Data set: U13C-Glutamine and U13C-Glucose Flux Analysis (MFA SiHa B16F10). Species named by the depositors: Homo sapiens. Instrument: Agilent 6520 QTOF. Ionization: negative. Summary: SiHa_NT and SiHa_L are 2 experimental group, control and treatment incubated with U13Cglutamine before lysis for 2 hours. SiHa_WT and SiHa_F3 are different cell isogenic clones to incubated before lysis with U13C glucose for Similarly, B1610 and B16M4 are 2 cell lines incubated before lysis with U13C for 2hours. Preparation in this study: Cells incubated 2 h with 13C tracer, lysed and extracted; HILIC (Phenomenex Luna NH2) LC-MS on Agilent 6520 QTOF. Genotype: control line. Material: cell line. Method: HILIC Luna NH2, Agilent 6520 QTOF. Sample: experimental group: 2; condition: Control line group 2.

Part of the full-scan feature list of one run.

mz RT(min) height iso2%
285.047 19.85 1.4e3 -
204.912 19.85 1.0e3 -
534.808 19.87 3.5e3 -
345.010 19.87 1.6e3 -
415.876 19.87 1.2e3 -
193.047 19.88 1.3e3 -
216.916 19.88 9.6e2 -
254.898 19.92 1.6e3 -
330.847 19.92 1.2e3 -
442.016 19.92 1.1e3 -
489.280 19.92 9.9e2 -
235.179 19.95 1.2e3 -
312.985 19.95 1.2e3 -
254.902 19.97 1.6e3 -
120.036 19.97 1.3e3 -
271.881 19.97 1.1e3 -
458.828 19.97 1.0e3 -
354.856 19.98 1.7e3 -
230.861 19.98 1.2e3 -
447.032 20.00 1.5e3 -
255.233 20.00 1.3e3 -
390.253 20.00 1.3e3 -
318.149 20.00 9.9e2 -
374.855 20.02 1.5e3 -
275.103 20.02 1.3e3 -
500.838 20.02 1.1e3 -
435.277 20.02 1.1e3 -
364.889 20.03 1.6e3 -
285.096 20.03 1.1e3 -
157.123 20.03 1.1e3 -
214.913 20.05 2.9e3 -
285.100 20.05 1.2e3 -
533.808 20.05 1.0e3 -
152.933 20.05 9.6e2 -
270.931 20.10 2.3e3 -
288.910 20.10 2.2e3 -
233.042 20.10 1.6e3 -
500.842 20.10 1.2e3 -
276.881 20.13 1.2e3 -
208.934 20.15 2.8e3 -
330.899 20.15 1.7e3 -
193.051 20.15 1.3e3 -
413.874 20.15 1.2e3 -
254.897 20.17 1.6e3 -
475.301 20.17 1.2e3 -
415.877 20.18 1.4e3 -
275.883 20.18 1.2e3 -
275.880 20.20 1.1e3 -
473.289 20.22 1.1e3 -
261.125 20.22 9.9e2 -
492.799 20.22 9.5e2 -
348.859 20.23 1.4e3 -
211.916 20.23 1.2e3 -
366.887 20.23 1.0e3 -
330.847 20.25 1.2e3 -
275.106 20.25 1.1e3 -
211.077 20.25 1.0e3 -
304.170 20.27 1.0e3 -
374.046 20.30 1.2e3 -
330.899 20.32 1.5e3 -
413.824 20.33 1.8e3 -
351.857 20.33 1.2e3 -
399.862 20.35 1.4e3 -
364.888 20.35 1.3e3 -
402.010 20.35 1.3e3 -
519.927 20.35 1.1e3 -
260.918 20.37 1.5e3 -
275.103 20.37 9.8e2 -
265.005 20.38 1.2e3 -
524.947 20.38 1.2e3 -
302.052 20.38 9.5e2 -
436.969 20.40 2.5e3 -
271.881 20.40 9.7e2 -
141.018 20.42 1.3e3 -
196.995 20.42 1.0e3 -
273.883 20.43 3.2e3 -
481.976 20.43 3.0e3 -
249.014 20.43 1.4e3 -
175.955 20.43 1.1e3 -
198.956 20.43 9.8e2 -
371.869 20.45 2.4e3 -
310.088 20.45 2.1e3 -
249.019 20.45 1.1e3 -
311.088 20.45 1.1e3 -
193.042 20.45 1.1e3 -
152.933 20.45 9.5e2 -
407.017 20.47 1.6e3 -
177.031 20.47 1.3e3 -
275.108 20.47 1.2e3 -
449.109 20.47 9.7e2 -
309.085 20.48 2.4e3 -
328.049 20.48 1.7e3 -
1030.007 20.48 1.6e3 -
430.000 20.48 1.2e3 -
285.095 20.48 1.1e3 -
1033.996 20.48 1.1e3 -
958.972 20.48 1.0e3 -
330.900 20.52 1.8e3 -
524.935 20.52 1.5e3 -
693.729 20.52 1.4e3 -
526.938 20.53 2.0e3 -
405.000 20.53 1.1e3 -
531.954 20.53 1.0e3 -
525.935 20.55 3.1e3 -
402.995 20.55 3.0e3 -
485.977 20.55 2.5e3 -
254.963 20.55 1.5e3 -
177.035 20.55 1.4e3 -
248.871 20.55 1.3e3 -
553.813 20.55 1.1e3 -
449.103 20.55 1.1e3 -
445.965 20.55 1.0e3 -
410.019 20.57 2.5e3 -
520.848 20.57 2.1e3 -
411.022 20.57 1.6e3 -
400.862 20.57 1.1e3 -
484.969 20.58 2.7e3 -
528.953 20.58 1.8e3 -
449.292 20.58 1.7e3 -
312.984 20.58 1.7e3 -
432.037 20.58 1.2e3 -
376.854 20.58 1.0e3 -
522.921 20.58 1.0e3 -
520.917 20.60 2.0e3 -
504.940 20.60 1.3e3 -
429.028 20.60 1.1e3 -
406.002 20.60 9.5e2 -
565.935 20.63 2.3e3 -
448.000 20.63 1.9e3 -
150.941 20.63 1.7e3 -
512.994 20.63 1.5e3 -
552.959 20.63 1.4e3 -
411.029 20.63 1.2e3 -
374.861 20.63 1.2e3 -
330.995 20.63 1.1e3 -
270.931 20.65 2.4e3 -
549.950 20.65 2.0e3 -
265.983 20.65 1.3e3 -
514.948 20.65 1.2e3 -
533.977 20.65 1.0e3 -
345.012 20.65 9.9e2 -
453.018 20.67 1.4e3 -
428.029 20.67 1.3e3 -
530.966 20.67 1.3e3 -
428.837 20.67 1.2e3 -
356.852 20.67 1.1e3 -
547.944 20.68 2.7e3 -
455.835 20.68 2.6e3 -
529.957 20.68 1.7e3 -
264.008 20.68 1.6e3 -
295.888 20.68 1.2e3 -
691.974 20.68 1.1e3 -
551.816 20.68 9.9e2 -
78.960 20.68 9.8e2 -
508.997 20.70 3.1e3 -
158.926 20.70 2.0e3 -
134.047 20.70 2.0e3 -
545.945 20.70 1.6e3 -
546.946 20.70 1.4e3 -
177.031 20.70 1.3e3 -
550.953 20.70 1.2e3 -
254.959 20.70 1.2e3 -
313.980 20.70 1.1e3 -
310.089 20.72 1.8e3 -
252.923 20.72 1.3e3 -
193.047 20.72 1.3e3 -
581.901 20.72 9.9e2 -
319.889 20.72 9.5e2 -
276.880 20.73 1.7e3 -
351.074 20.73 1.4e3 -
346.055 20.75 1.8e3 -
622.825 20.75 1.4e3 -
595.793 20.75 1.3e3 -
461.292 20.75 1.2e3 -
265.007 20.75 1.0e3 -
570.952 20.77 1.8e3 -
254.904 20.78 1.5e3 -
400.863 20.78 1.2e3 -
513.006 20.78 1.1e3 -
413.862 20.80 2.8e3 -
431.834 20.80 1.4e3 -
271.098 20.80 1.2e3 -
271.879 20.80 9.5e2 -
249.018 20.82 1.2e3 -
177.035 20.83 1.4e3 -
432.263 20.83 1.3e3 -
311.091 20.83 1.2e3 -
265.004 20.83 1.2e3 -
168.963 20.83 1.2e3 -
430.033 20.83 1.1e3 -
198.952 20.83 1.1e3 -
134.970 20.87 1.5e3 -
193.046 20.88 1.2e3 -
461.287 20.90 1.3e3 -
351.078 20.90 1.0e3 -
431.837 20.92 1.4e3 -
550.767 20.92 1.3e3 -
390.252 20.92 1.1e3 -
174.057 20.93 1.8e3 -
330.899 20.93 1.4e3 -
